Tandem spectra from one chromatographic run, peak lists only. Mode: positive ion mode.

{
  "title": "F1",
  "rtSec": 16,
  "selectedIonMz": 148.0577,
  "x": [84.040,85.018,102.049,106.006,130.047,148.059],
  "intensity": [60,5,41,8,56,100]
}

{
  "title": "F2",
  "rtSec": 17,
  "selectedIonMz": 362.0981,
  "x": [85.023,97.025,127.035,128.036,145.047,163.057,163.080,180.089,185.042,191.036,201.006,203.052,209.047,218.054,272.063,279.039,281.069,362.103],
  "intensity": [81,18,100,21,61,67,16,15,18,36,22,96,18,16,22,36,93,38]
}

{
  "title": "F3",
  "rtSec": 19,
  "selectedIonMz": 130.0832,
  "x": [84.040,84.077,104.003,130.083],
  "intensity": [23,28,7,100]
}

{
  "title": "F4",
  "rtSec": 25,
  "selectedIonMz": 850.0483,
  "x": [148.963,153.980,164.943,237.943,238.959,243.943,245.939,248.917,304.711,319.937,359.944,484.954,564.019,564.952,676.008,808.007,809.021,826.695],
  "intensity": [10,8,11,7,7,7,11,8,7,7,18,7,13,10,7,100,25,8]
}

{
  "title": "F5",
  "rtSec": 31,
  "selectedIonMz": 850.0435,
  "x": [227.921,233.966,243.952,245.936,299.933,427.943,452.977,543.972,558.283,584.749,655.961,676.272,690.917,716.754,734.826,808.004,808.992,850.042],
  "intensity": [9,14,10,11,10,9,16,17,10,12,9,10,13,10,10,100,15,30]
}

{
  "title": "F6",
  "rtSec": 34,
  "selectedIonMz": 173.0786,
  "x": [90.943,114.059,124.974,125.962,128.943,138.990,141.956,146.957,162.996,173.077],
  "intensity": [8,4,11,10,9,9,11,8,10,100]
}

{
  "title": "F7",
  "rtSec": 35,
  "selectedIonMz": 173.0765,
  "x": [84.956,102.961,107.943,125.986,126.023,136.928,144.995,146.960,162.000,169.002,173.076],
  "intensity": [36,12,7,8,14,8,6,13,5,11,100]
}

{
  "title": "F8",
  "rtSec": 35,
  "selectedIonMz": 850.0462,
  "x": [191.028,212.919,297.931,319.938,357.971,361.857,408.991,411.759,469.965,556.834,563.968,633.926,670.959,675.974,676.975,731.705,808.003,808.078],
  "intensity": [6,9,10,9,8,6,6,12,7,7,7,6,8,7,6,7,100,11]
}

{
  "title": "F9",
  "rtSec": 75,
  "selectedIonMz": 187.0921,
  "x": [90.933,90.944,112.020,130.953,131.973,135.115,161.967,163.116,163.941,181.950,187.094],
  "intensity": [9,7,7,8,12,8,9,12,25,37,100]
}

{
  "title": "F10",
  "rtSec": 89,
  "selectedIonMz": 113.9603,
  "x": [90.942,91.120,95.079,100.943,102.002,108.955,113.956],
  "intensity": [61,10,24,28,14,100,50]
}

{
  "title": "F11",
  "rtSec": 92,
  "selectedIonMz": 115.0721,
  "x": [87.044,90.946,92.945,97.059,98.064,115.072],
  "intensity": [9,10,5,52,9,100]
}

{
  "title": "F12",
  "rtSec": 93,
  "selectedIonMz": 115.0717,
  "x": [90.941,93.001,97.061,115.072],
  "intensity": [26,13,89,100]
}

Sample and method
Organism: Citrus sinensis
Mass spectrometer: maXis 4G
Material: leaf
Extract: ethanol (100%)
Study: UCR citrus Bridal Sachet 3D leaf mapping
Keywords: citrus, orange, HLB, greening, leaf
